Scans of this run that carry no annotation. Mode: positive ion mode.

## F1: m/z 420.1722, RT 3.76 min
m/z | intensidad
205.085 | 1000
217.085 | 748
265.107 | 613
167.064 | 344
173.060 | 334
123.044 | 299
206.092 | 289
401.158 | 279
273.161 | 267
111.082 | 247
256.185 | 247
218.096 | 214
173.172 | 207
247.101 | 204

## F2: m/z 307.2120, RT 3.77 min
m/z | intensidad
247.181 | 1000
264.204 | 391
248.181 | 359
187.150 | 252
291.200 | 243
161.129 | 236
135.119 | 215
151.086 | 185
123.077 | 176
173.125 | 167
117.094 | 157
181.100 | 157
289.174 | 153
205.121 | 148

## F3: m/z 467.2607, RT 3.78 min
m/z | intensidad
465.250 | 1000
467.264 | 582
407.204 | 275
225.118 | 215
235.095 | 187
305.159 | 182
131.077 | 176
147.084 | 164
431.234 | 157
393.201 | 155
208.068 | 152
405.256 | 152
349.157 | 148
95.049 | 146

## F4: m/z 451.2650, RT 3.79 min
m/z | intensidad
451.263 | 1000
449.250 | 601
353.193 | 101
433.246 | 100
151.078 | 86
299.088 | 84
415.243 | 83
231.101 | 78
392.215 | 78
335.187 | 77
265.170 | 77
265.140 | 75
311.095 | 74
79.060 | 73

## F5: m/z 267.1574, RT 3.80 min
m/z | intensidad
267.155 | 1000
177.095 | 184
125.108 | 179
249.114 | 177
231.131 | 175
249.187 | 163
128.069 | 146
249.147 | 146
177.113 | 144
113.021 | 141
101.021 | 139
206.085 | 130
137.089 | 127
151.115 | 127

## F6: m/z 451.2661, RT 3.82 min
m/z | intensidad
451.263 | 1000
449.251 | 479
223.137 | 89
335.188 | 82
391.207 | 67
334.166 | 61
237.100 | 59
224.134 | 55
237.145 | 55
183.100 | 54
433.274 | 54
287.088 | 53
405.231 | 50
287.161 | 49

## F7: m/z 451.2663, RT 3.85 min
m/z | intensidad
451.265 | 1000
449.247 | 164
185.084 | 90
432.236 | 89
105.029 | 86
191.104 | 81
193.126 | 77
335.183 | 75
307.148 | 69
131.059 | 68
279.154 | 67
329.184 | 66
183.099 | 59
417.260 | 59

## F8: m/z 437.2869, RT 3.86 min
m/z | intensidad
437.285 | 1000
435.266 | 168
435.226 | 74
419.283 | 68
194.083 | 42
221.144 | 37
209.082 | 33
419.242 | 32
371.036 | 30
343.215 | 27
95.085 | 25
315.080 | 24
418.218 | 24
123.077 | 23

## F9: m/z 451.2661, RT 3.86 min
m/z | intensidad
451.265 | 1000
449.249 | 410
433.262 | 219
278.146 | 106
325.102 | 83
207.139 | 81
449.209 | 78
251.119 | 77
229.152 | 76
431.229 | 76
336.200 | 70
151.072 | 68
251.172 | 67
235.081 | 65

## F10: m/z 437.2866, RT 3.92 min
m/z | intensidad
437.287 | 1000
435.247 | 259
401.236 | 55
161.096 | 54
365.239 | 50
163.033 | 49
161.064 | 44
208.098 | 43
125.091 | 41
335.230 | 41
183.106 | 38
249.183 | 38
301.181 | 38
419.283 | 37

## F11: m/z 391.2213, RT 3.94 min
m/z | intensidad
217.141 | 1000
125.095 | 794
389.202 | 733
135.090 | 718
149.100 | 718
241.164 | 626
227.130 | 596
177.086 | 580
99.043 | 565
189.143 | 557
233.122 | 557
245.134 | 527
297.204 | 527
281.082 | 519

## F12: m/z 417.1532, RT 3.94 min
m/z | intensidad
191.069 | 1000
167.071 | 464
181.051 | 396
417.159 | 258
415.193 | 235
192.072 | 192
173.063 | 180
415.336 | 177
399.204 | 164
381.232 | 140
131.046 | 131
177.111 | 130
414.341 | 128
257.159 | 119

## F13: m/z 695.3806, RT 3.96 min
m/z | intensidad
695.383 | 1000
693.408 | 155
692.426 | 87
367.176 | 69
221.118 | 68
247.128 | 58
161.067 | 53
281.179 | 53
273.184 | 50
175.110 | 48
351.214 | 48
271.176 | 45
110.071 | 44
346.220 | 43

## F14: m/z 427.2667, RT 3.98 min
m/z | intensidad
427.267 | 1000
425.239 | 136
425.208 | 68
211.175 | 65
213.107 | 58
239.141 | 58
147.114 | 54
209.119 | 52
177.092 | 50
391.237 | 50
237.117 | 48
298.067 | 46
395.220 | 46
118.086 | 44

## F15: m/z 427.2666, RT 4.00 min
m/z | intensidad
427.271 | 1000
215.136 | 223
391.257 | 168
185.115 | 146
355.197 | 133
109.065 | 130
391.207 | 130
193.127 | 127
259.084 | 114
328.131 | 110
223.095 | 106
357.240 | 101
267.069 | 96
272.099 | 96

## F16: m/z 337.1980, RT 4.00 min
m/z | intensidad
337.200 | 1000
292.188 | 82
317.188 | 76
318.213 | 74
252.096 | 71
231.083 | 70
335.212 | 70
141.134 | 69
335.186 | 62
111.085 | 55
181.119 | 54
223.141 | 54
137.135 | 53
235.124 | 50

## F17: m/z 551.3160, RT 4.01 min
m/z | intensidad
551.319 | 1000
549.293 | 483
133.083 | 387
533.311 | 241
261.114 | 228
536.334 | 206
183.073 | 196
433.270 | 193
532.300 | 189
184.072 | 168
313.162 | 158
548.317 | 157
361.095 | 155
309.210 | 149

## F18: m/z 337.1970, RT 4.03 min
m/z | intensidad
337.199 | 1000
335.230 | 104
335.179 | 78
191.115 | 71
275.203 | 69
293.280 | 59
111.038 | 57
195.102 | 53
255.984 | 47
261.051 | 47
291.163 | 43
321.260 | 42
298.014 | 41
282.159 | 38

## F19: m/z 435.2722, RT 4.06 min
m/z | intensidad
435.272 | 1000
433.249 | 94
401.215 | 60
417.252 | 56
335.180 | 55
433.279 | 52
177.051 | 47
417.217 | 43
236.100 | 36
251.119 | 36
206.129 | 33
149.060 | 33
223.109 | 32
418.129 | 32

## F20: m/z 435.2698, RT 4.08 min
m/z | intensidad
435.267 | 1000
433.252 | 96
417.267 | 89
177.053 | 83
197.117 | 53
111.081 | 53
335.171 | 50
293.176 | 47
209.078 | 42
349.202 | 40
355.144 | 39
259.188 | 39
193.083 | 37
375.167 | 37

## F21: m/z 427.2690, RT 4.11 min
m/z | intensidad
425.278 | 1000
425.310 | 952
425.236 | 858
111.004 | 696
223.130 | 689
377.260 | 642
139.108 | 594
133.104 | 534
287.135 | 527
99.046 | 500
107.085 | 493
152.116 | 493
207.102 | 493
317.211 | 460

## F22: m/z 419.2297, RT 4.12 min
m/z | intensidad
401.219 | 1000
227.127 | 862
383.214 | 402
261.109 | 370
217.142 | 333
228.130 | 304
205.085 | 275
403.190 | 246
168.072 | 241
182.109 | 238
245.141 | 235
213.115 | 228
167.068 | 225
184.067 | 204

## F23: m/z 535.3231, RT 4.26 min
m/z | intensidad
535.323 | 1000
533.303 | 398
419.242 | 162
501.322 | 113
209.159 | 110
249.145 | 109
307.173 | 108
177.111 | 107
401.228 | 91
253.160 | 89
451.260 | 88
117.074 | 82
278.156 | 80
189.114 | 78

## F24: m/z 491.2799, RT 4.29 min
m/z | intensidad
491.275 | 1000
245.138 | 503
471.253 | 232
489.252 | 208
227.124 | 198
415.222 | 128
107.084 | 124
389.227 | 119
335.193 | 114
189.117 | 112
309.170 | 109
307.158 | 105
93.070 | 104
255.168 | 104

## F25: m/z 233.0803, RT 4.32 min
m/z | intensidad
233.076 | 1000
217.140 | 367
123.113 | 156
171.133 | 156
179.995 | 152
173.096 | 44
220.853 | 44

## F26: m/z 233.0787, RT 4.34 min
m/z | intensidad
233.080 | 1000
213.017 | 114
215.180 | 105
189.161 | 92

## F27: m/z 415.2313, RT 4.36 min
m/z | intensidad
415.226 | 1000
227.127 | 465
167.072 | 321
191.065 | 295
399.240 | 257
127.114 | 172
147.120 | 170
181.047 | 166
161.060 | 156
251.120 | 146
361.239 | 141
152.051 | 131
91.057 | 129
228.136 | 129

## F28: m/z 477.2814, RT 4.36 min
m/z | intensidad
477.280 | 1000
475.272 | 913
459.263 | 234
265.136 | 180
211.133 | 178
220.110 | 164
457.262 | 164
421.198 | 162
333.154 | 158
461.301 | 156
290.101 | 152
233.196 | 151
434.245 | 143
369.121 | 139

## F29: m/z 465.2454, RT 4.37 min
m/z | intensidad
465.243 | 1000
463.259 | 528
463.223 | 443
207.136 | 318
222.094 | 294
266.241 | 257
428.267 | 247
251.123 | 236
133.093 | 218
387.211 | 215
207.107 | 212
175.100 | 210
267.163 | 210
105.069 | 207

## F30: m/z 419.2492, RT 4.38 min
m/z | intensidad
417.221 | 1000
167.065 | 631
417.276 | 596
401.243 | 455
205.077 | 439
385.225 | 409
192.079 | 399
403.244 | 399
181.042 | 389
229.165 | 379
193.087 | 374
261.109 | 374
417.164 | 364
267.166 | 349

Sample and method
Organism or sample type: Homo sapiens
Mass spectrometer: maXis
Study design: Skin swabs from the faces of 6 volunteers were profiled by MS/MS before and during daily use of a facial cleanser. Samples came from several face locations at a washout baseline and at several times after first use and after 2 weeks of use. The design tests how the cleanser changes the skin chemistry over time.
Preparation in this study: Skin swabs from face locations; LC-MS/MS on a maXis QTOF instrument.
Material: facial skin swab
Treatment: Colgate facial cleanser
Time: day 1, 8 hours after first use
Dataset: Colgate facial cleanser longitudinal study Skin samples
